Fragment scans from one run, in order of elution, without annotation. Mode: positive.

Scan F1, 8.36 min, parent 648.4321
[648.4310, 999]
[612.4218, 386]
[612.9247, 375]
[613.4265, 202]
[175.1333, 109]
[613.9157, 92]
[117.0930, 85]
[301.2186, 77]
[313.2031, 77]
[646.4357, 73]
[612.4899, 72]
[582.3859, 72]
[394.8244, 64]
[327.2313, 61]
[646.4845, 61]
[611.4302, 60]
[606.6987, 59]
[603.4036, 59]
[645.4736, 57]
[301.9873, 54]
[381.8461, 54]
[515.0621, 53]
[587.0536, 53]
[645.7506, 53]
[586.7439, 52]
[586.3926, 51]
[131.0753, 51]
[614.4359, 51]

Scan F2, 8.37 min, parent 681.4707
[103.0393, 999]
[665.4227, 932]
[491.2869, 745]
[549.3330, 637]
[433.2439, 549]
[607.3782, 538]
[679.4471, 508]
[331.2199, 455]
[375.2017, 436]
[99.0816, 369]
[678.4605, 365]
[434.2571, 348]
[550.3434, 339]
[447.3041, 335]
[157.1279, 323]
[679.7772, 307]
[161.0849, 305]
[179.0997, 302]
[492.3007, 295]
[175.1381, 279]
[101.0637, 277]
[608.3864, 268]
[429.2896, 265]
[313.2089, 263]
[299.1449, 261]
[219.1285, 251]
[681.4622, 249]
[358.2401, 238]

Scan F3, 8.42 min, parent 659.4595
[447.2688, 999]
[389.2237, 986]
[621.3937, 819]
[117.0569, 665]
[117.0924, 662]
[505.3083, 607]
[563.3621, 562]
[622.4048, 491]
[175.1381, 434]
[331.1804, 411]
[115.0787, 408]
[331.2214, 385]
[313.2142, 376]
[87.0468, 363]
[390.2234, 340]
[564.3946, 337]
[475.3133, 334]
[623.4041, 331]
[371.2437, 321]
[561.3313, 318]
[545.3741, 315]
[564.3516, 296]
[313.1634, 289]
[565.3724, 286]
[175.0932, 276]
[217.8602, 276]
[233.1894, 273]
[387.2094, 270]

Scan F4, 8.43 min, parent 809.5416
[809.5408, 999]
[117.0913, 35]
[435.2292, 31]
[118.0933, 28]
[505.3359, 28]
[780.5283, 28]
[781.0207, 28]
[389.2616, 26]
[551.2975, 26]
[802.1649, 26]
[452.8739, 24]
[99.0808, 23]
[313.2044, 23]
[157.1098, 22]
[755.4747, 22]
[806.5613, 22]
[415.0724, 22]
[153.9118, 22]
[726.4323, 22]
[215.1510, 21]
[520.5808, 21]
[447.3057, 21]
[186.1291, 20]
[203.1496, 20]
[184.0798, 20]
[605.4507, 20]
[157.1289, 20]
[181.1682, 20]

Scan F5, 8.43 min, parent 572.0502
[572.0474, 999]
[569.5411, 226]
[570.3304, 124]
[301.1438, 115]
[389.2624, 106]
[487.3287, 99]
[439.2539, 95]
[331.2193, 92]
[89.0653, 87]
[553.3439, 85]
[437.2492, 84]
[503.2867, 82]
[158.0956, 81]
[527.8542, 78]
[315.2355, 77]
[151.0691, 76]
[166.0879, 75]
[570.5440, 74]
[351.2175, 73]
[505.3492, 73]
[346.1233, 72]
[117.0958, 70]
[133.0971, 70]
[239.7361, 70]
[317.2492, 70]
[440.7760, 70]
[547.6953, 70]
[489.3188, 69]

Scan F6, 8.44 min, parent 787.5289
[787.5272, 999]
[117.0936, 31]
[108.0889, 30]
[681.4092, 26]
[233.1797, 24]
[157.1030, 24]
[175.1383, 23]
[159.1397, 23]
[87.0454, 22]
[390.2666, 20]
[785.7971, 20]
[447.3016, 19]
[759.0316, 17]
[531.2945, 16]
[623.3974, 16]
[137.1107, 15]
[103.0388, 15]
[682.4099, 15]
[759.5058, 14]
[97.0666, 14]
[160.1419, 14]
[232.1451, 14]
[186.1272, 13]
[758.5177, 13]
[783.6586, 13]
[169.0809, 13]
[327.1921, 13]
[235.1291, 13]

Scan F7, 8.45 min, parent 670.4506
[670.4499, 999]
[641.4468, 92]
[641.9507, 51]
[610.7634, 19]
[389.2658, 18]
[610.0950, 18]
[642.9534, 18]
[650.1167, 16]
[117.0938, 16]
[331.2129, 15]
[642.4492, 14]
[447.2583, 13]
[610.4112, 12]
[615.7308, 12]
[389.2128, 12]
[668.7587, 12]
[186.1016, 12]
[505.3242, 12]
[651.4442, 12]
[621.3923, 11]
[437.2013, 11]
[663.3112, 11]
[667.4172, 11]
[532.3249, 11]
[662.9221, 11]
[157.1070, 11]
[333.2169, 11]
[454.2658, 11]

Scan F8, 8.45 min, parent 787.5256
[787.5247, 999]
[117.0933, 54]
[115.0774, 32]
[175.1364, 31]
[233.1811, 31]
[333.1567, 31]
[108.0923, 26]
[389.2589, 25]
[623.3706, 22]
[157.1257, 20]
[739.4490, 20]
[759.0212, 20]
[758.5226, 18]
[449.2447, 18]
[391.1972, 17]
[158.0791, 17]
[103.0433, 16]
[261.0815, 16]
[591.3954, 16]
[563.3766, 15]
[99.0864, 15]
[94.0524, 15]
[507.3051, 15]
[445.2717, 15]
[138.1156, 14]
[758.8926, 14]
[685.4770, 14]
[682.4059, 14]

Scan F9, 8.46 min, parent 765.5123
[765.5125, 999]
[737.5233, 26]
[737.0107, 22]
[117.0921, 22]
[463.2597, 22]
[103.0427, 20]
[99.0804, 18]
[108.0869, 17]
[389.2622, 17]
[216.1495, 17]
[579.3547, 15]
[115.0768, 14]
[754.4824, 14]
[166.0978, 13]
[137.1035, 12]
[233.1759, 12]
[695.4521, 12]
[736.5147, 12]
[175.1363, 11]
[763.4919, 11]
[112.8561, 11]
[249.9254, 11]
[359.2577, 11]
[157.1348, 11]
[347.1773, 11]
[157.1070, 10]
[186.1296, 10]
[189.1276, 10]

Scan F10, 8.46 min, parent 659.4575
[563.3542, 999]
[389.2197, 856]
[389.2557, 800]
[175.1342, 764]
[117.0920, 731]
[505.3026, 687]
[448.2707, 569]
[447.2706, 521]
[622.3823, 466]
[175.0968, 459]
[147.1026, 452]
[331.1782, 426]
[371.2084, 360]
[603.3938, 356]
[621.3944, 356]
[505.3461, 341]
[313.1630, 330]
[463.2906, 323]
[600.3973, 316]
[117.0541, 309]
[506.3098, 309]
[608.9058, 309]
[244.1554, 301]
[331.2124, 301]
[445.2585, 298]
[505.3936, 294]
[150.1003, 290]
[381.2427, 290]

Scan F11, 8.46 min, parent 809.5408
[809.5403, 999]
[505.3372, 59]
[331.2204, 58]
[175.1388, 56]
[807.5126, 52]
[117.0919, 50]
[133.0869, 45]
[108.0879, 44]
[755.4919, 40]
[447.2932, 37]
[697.4304, 37]
[193.2149, 36]
[389.2528, 36]
[412.2453, 34]
[301.2173, 32]
[789.1761, 30]
[180.0905, 29]
[303.6878, 29]
[314.2191, 29]
[780.5461, 29]
[177.1149, 28]
[131.0720, 28]
[517.3055, 28]
[750.5459, 28]
[788.5229, 28]
[148.9868, 27]
[204.1534, 27]
[363.3690, 27]

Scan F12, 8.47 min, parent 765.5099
[765.5098, 999]
[117.0931, 31]
[108.0860, 26]
[521.3069, 16]
[347.1715, 16]
[736.4949, 14]
[215.1501, 14]
[737.5050, 14]
[103.0438, 13]
[157.1003, 12]
[331.2162, 12]
[186.1246, 12]
[505.3552, 11]
[763.9121, 11]
[463.2612, 11]
[405.2122, 11]
[175.1382, 11]
[119.0747, 10]
[696.4292, 10]
[737.0065, 10]
[751.6376, 10]
[87.0437, 10]
[757.4971, 10]
[426.7544, 10]
[579.3541, 10]
[672.0715, 10]
[389.2578, 9]
[79.0340, 9]

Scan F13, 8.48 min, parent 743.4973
[743.4948, 999]
[714.4981, 30]
[175.1369, 21]
[714.9926, 17]
[477.2711, 14]
[133.0848, 13]
[535.3155, 13]
[115.0767, 12]
[715.4950, 12]
[117.0931, 12]
[371.2501, 12]
[505.3370, 12]
[108.0868, 11]
[432.3000, 11]
[331.2206, 11]
[157.1284, 10]
[419.2336, 10]
[303.1441, 10]
[648.1132, 10]
[710.4520, 10]
[593.3613, 10]
[709.4454, 10]
[736.0350, 9]
[413.1925, 9]
[709.8561, 9]
[641.6865, 9]
[741.8420, 9]
[206.1428, 9]

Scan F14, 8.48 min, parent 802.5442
[802.5450, 999]
[799.0062, 43]
[173.1050, 42]
[117.0947, 40]
[175.1372, 35]
[133.0904, 33]
[271.1526, 33]
[389.2573, 30]
[131.0734, 27]
[668.3969, 26]
[719.8094, 24]
[273.1851, 24]
[751.0273, 23]
[233.1819, 23]
[133.1067, 23]
[743.4954, 23]
[118.0999, 22]
[563.3884, 22]
[291.2232, 22]
[688.9357, 22]
[711.4719, 21]
[776.5575, 21]
[691.9602, 21]
[653.4152, 21]
[734.1258, 21]
[215.1437, 20]
[800.5933, 20]
[341.2284, 20]

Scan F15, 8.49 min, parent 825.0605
[825.0618, 999]
[823.5375, 57]
[353.2414, 43]
[406.3428, 41]
[787.5344, 40]
[794.3580, 39]
[226.9481, 38]
[345.2008, 36]
[137.1028, 36]
[234.1821, 35]
[754.4817, 34]
[193.1200, 33]
[147.0706, 32]
[393.1638, 32]
[187.1037, 32]
[281.1154, 32]
[505.2030, 32]
[756.4797, 32]
[286.1239, 31]
[222.1490, 31]
[639.3915, 31]
[108.0858, 30]
[813.5370, 30]
[822.5620, 30]
[158.1271, 30]
[327.2619, 30]
[526.9651, 30]
[651.3867, 30]

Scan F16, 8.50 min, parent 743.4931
[743.4937, 999]
[87.0441, 19]
[117.0926, 19]
[389.2534, 18]
[714.9890, 17]
[505.3391, 15]
[157.1251, 15]
[651.3979, 14]
[715.9876, 13]
[115.0772, 12]
[714.4846, 12]
[361.1909, 12]
[535.3130, 11]
[157.1041, 11]
[255.1606, 11]
[636.0867, 11]
[175.1364, 10]
[186.1271, 10]
[99.0828, 10]
[419.2400, 9]
[741.4380, 9]
[477.2762, 9]
[131.0670, 9]
[303.1523, 8]
[710.4482, 8]
[741.9485, 8]
[564.3854, 8]
[709.4564, 8]

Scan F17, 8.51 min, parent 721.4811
[721.4802, 999]
[692.4789, 27]
[692.9744, 27]
[108.0858, 26]
[491.2896, 20]
[447.3017, 19]
[117.0915, 17]
[693.4886, 17]
[87.0456, 15]
[389.2532, 15]
[718.8008, 15]
[233.1794, 15]
[375.2066, 14]
[157.1234, 14]
[549.3287, 14]
[115.0753, 13]
[665.4223, 13]
[666.4315, 11]
[607.3773, 11]
[662.1953, 10]
[664.1097, 10]
[161.1265, 9]
[223.1202, 9]
[137.1117, 9]
[719.1503, 9]
[99.0816, 8]
[712.5131, 8]
[175.1362, 8]

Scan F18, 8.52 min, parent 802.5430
[802.5422, 999]
[505.3342, 49]
[769.4872, 40]
[447.3040, 40]
[157.1032, 36]
[97.0637, 35]
[799.4775, 35]
[418.2170, 34]
[115.0836, 30]
[728.3389, 30]
[775.3863, 30]
[235.1328, 29]
[249.1477, 29]
[773.7154, 29]
[99.0777, 29]
[479.2917, 28]
[728.5053, 28]
[394.1682, 28]
[767.1106, 28]
[108.0873, 27]
[117.0900, 27]
[244.1617, 27]
[667.3967, 27]
[305.1595, 27]
[537.3303, 27]
[546.3785, 27]
[723.4454, 27]
[736.4843, 27]

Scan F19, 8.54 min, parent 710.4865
[433.2457, 999]
[549.3279, 698]
[103.0392, 600]
[375.2033, 580]
[665.4225, 531]
[491.2922, 524]
[607.3711, 524]
[117.0921, 488]
[186.1275, 364]
[115.0765, 293]
[357.1890, 278]
[313.2017, 266]
[175.1354, 251]
[707.9747, 246]
[376.2036, 240]
[179.0978, 236]
[447.2977, 228]
[550.3384, 228]
[666.4138, 218]
[99.0828, 203]
[108.0852, 203]
[233.1808, 194]
[707.4695, 187]
[434.2408, 182]
[331.2102, 179]
[641.3823, 177]
[649.4334, 172]
[706.9664, 172]

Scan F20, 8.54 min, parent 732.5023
[729.4754, 999]
[103.0414, 939]
[477.2709, 879]
[651.3971, 856]
[205.1112, 838]
[419.2224, 838]
[730.4580, 778]
[117.0923, 773]
[728.8015, 750]
[157.1071, 607]
[593.3555, 594]
[361.1832, 575]
[536.3143, 566]
[172.0932, 557]
[535.3188, 557]
[692.9704, 543]
[709.4457, 534]
[362.1949, 529]
[728.9744, 516]
[233.1791, 506]
[701.4502, 483]
[175.1320, 474]
[711.4368, 419]
[406.3308, 391]
[313.2034, 387]
[387.2368, 387]
[680.4390, 387]
[173.1123, 382]

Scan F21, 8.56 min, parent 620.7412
[620.7387, 999]
[389.2532, 250]
[117.0886, 198]
[175.1372, 187]
[558.0257, 163]
[331.9544, 157]
[540.0121, 157]
[478.0011, 146]
[99.0807, 145]
[157.1230, 137]
[267.9439, 130]
[475.9978, 129]
[123.9956, 127]
[618.7269, 121]
[618.0525, 111]
[393.9687, 110]
[152.0733, 106]
[571.3737, 106]
[115.0772, 104]
[447.3037, 102]
[603.7086, 102]
[415.9740, 96]
[393.2131, 95]
[290.9310, 92]
[339.2271, 92]
[455.9909, 91]
[81.0702, 85]
[243.9378, 85]

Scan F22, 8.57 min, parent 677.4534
[677.4515, 999]
[641.9426, 568]
[641.4417, 402]
[642.4418, 232]
[674.4351, 227]
[674.7709, 187]
[675.4808, 138]
[620.0853, 119]
[620.7589, 112]
[642.9571, 112]
[675.1009, 106]
[97.0654, 94]
[505.3346, 89]
[643.4360, 88]
[405.1882, 87]
[565.3594, 87]
[347.2120, 84]
[349.1863, 83]
[403.2342, 82]
[674.9161, 80]
[200.9517, 78]
[263.0551, 78]
[390.2307, 78]
[166.0886, 77]
[117.0949, 76]
[284.2961, 75]
[672.9756, 74]
[116.0687, 72]

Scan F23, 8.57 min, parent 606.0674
[606.0655, 999]
[603.3820, 171]
[447.2917, 139]
[604.0489, 120]
[551.7020, 118]
[604.3837, 115]
[520.8179, 105]
[469.2844, 103]
[327.2369, 99]
[437.2471, 98]
[604.4249, 91]
[393.2107, 90]
[301.1578, 88]
[463.7721, 79]
[331.2125, 78]
[559.0103, 78]
[357.2316, 77]
[597.4629, 77]
[580.6630, 76]
[103.0404, 75]
[505.3285, 75]
[551.3798, 75]
[164.9224, 74]
[258.1355, 73]
[101.1002, 71]
[133.0938, 69]
[155.0986, 66]
[275.1432, 65]

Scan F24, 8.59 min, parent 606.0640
[606.0604, 999]
[603.7078, 142]
[117.0905, 138]
[447.2913, 109]
[539.3026, 100]
[603.4467, 81]
[404.2347, 75]
[437.2399, 70]
[375.2180, 68]
[412.7364, 64]
[604.3871, 59]
[133.0855, 58]
[563.3754, 58]
[305.1578, 57]
[495.2853, 56]
[433.2664, 54]
[331.2101, 53]
[346.7020, 53]
[314.2008, 51]
[115.0744, 50]
[301.1393, 49]
[547.1100, 49]
[551.4617, 49]
[89.0595, 48]
[144.0784, 46]
[188.1040, 46]
[346.1925, 46]
[371.2419, 46]

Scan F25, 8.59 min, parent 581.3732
[581.3701, 999]
[117.0942, 379]
[389.2556, 258]
[579.3596, 160]
[144.0735, 150]
[301.1461, 116]
[563.3734, 111]
[503.3104, 110]
[393.2048, 109]
[422.8336, 109]
[296.1819, 100]
[454.2716, 100]
[377.7676, 97]
[448.4652, 97]
[166.1340, 96]
[301.2172, 96]
[251.1681, 93]
[556.3475, 93]
[134.0923, 88]
[578.0338, 87]
[103.0420, 86]
[379.2214, 86]
[409.7693, 85]
[353.2061, 83]
[411.2394, 83]
[363.1643, 81]

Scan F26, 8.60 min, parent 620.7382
[620.7381, 999]
[540.0073, 559]
[475.9979, 335]
[393.9713, 278]
[413.9775, 266]
[269.9426, 206]
[447.2911, 202]
[558.0261, 199]
[477.9919, 183]
[117.0937, 177]
[455.9927, 174]
[426.2497, 168]
[484.2967, 161]
[371.9673, 136]
[455.2835, 134]
[505.3439, 130]
[543.3547, 128]
[118.0967, 123]
[568.1494, 123]
[416.0264, 121]
[366.1737, 120]
[232.1355, 117]
[175.1385, 112]
[192.8946, 112]
[389.2460, 112]
[322.8747, 111]
[326.1200, 109]
[415.9803, 109]

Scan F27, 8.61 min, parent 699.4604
[699.4608, 999]
[670.9635, 50]
[670.4577, 43]
[505.2968, 18]
[661.4329, 15]
[563.3414, 15]
[671.9650, 15]
[563.3602, 14]
[226.9529, 13]
[639.4146, 13]
[593.3863, 12]
[448.2970, 12]
[117.0899, 12]
[186.1201, 11]
[175.1321, 11]
[477.3062, 11]
[331.2121, 11]
[409.2693, 10]
[389.2455, 10]
[332.1854, 10]
[389.2223, 10]
[639.7618, 10]
[331.1726, 9]
[390.2646, 9]
[491.3366, 9]
[505.3363, 8]
[697.4908, 8]
[301.1435, 8]

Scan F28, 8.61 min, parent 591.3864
[591.3853, 999]
[389.2591, 99]
[505.3365, 90]
[440.2692, 87]
[588.7006, 77]
[447.3009, 67]
[455.2802, 65]
[589.0204, 65]
[117.1081, 59]
[331.2132, 57]
[589.3899, 53]
[87.0460, 52]
[360.1916, 52]
[79.0650, 45]
[429.2930, 44]
[175.1319, 43]
[588.3624, 42]
[233.1718, 41]
[437.2333, 41]

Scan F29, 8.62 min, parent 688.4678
[505.3022, 999]
[117.0902, 977]
[447.2524, 871]
[389.2142, 751]
[563.3416, 706]
[629.4197, 668]
[679.4285, 616]
[331.1721, 571]
[621.3842, 533]
[117.0555, 530]
[233.1739, 530]
[390.2144, 511]
[503.2869, 477]
[448.2785, 447]
[429.2604, 432]
[157.1027, 424]
[313.1703, 424]
[372.2500, 409]
[629.7476, 406]
[215.0864, 394]
[680.4800, 379]
[684.7747, 376]
[175.1317, 372]
[661.4532, 372]
[450.2703, 349]
[445.2408, 346]
[331.2074, 342]
[99.0847, 334]

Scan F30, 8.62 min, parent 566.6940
[566.6948, 999]
[447.2950, 256]
[505.3331, 215]
[226.9478, 205]
[117.0939, 181]
[345.1909, 180]
[284.2903, 153]
[563.3801, 143]
[166.0952, 141]
[435.2273, 141]
[371.2492, 140]
[548.8397, 137]
[429.2840, 136]
[446.2710, 134]
[349.1913, 130]
[373.2350, 128]
[389.7570, 124]
[447.8117, 122]
[319.1374, 121]
[247.0821, 118]
[389.2564, 118]
[331.2088, 116]
[114.0422, 115]
[520.3627, 113]
[551.3051, 113]
[176.1398, 112]

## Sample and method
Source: Mus musculus
Acquired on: maXis
Method: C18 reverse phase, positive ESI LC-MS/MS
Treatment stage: Pre-treatment
Time: d2 before treamtent
Material: feces
Treatment: drinking water only (control)
Accession: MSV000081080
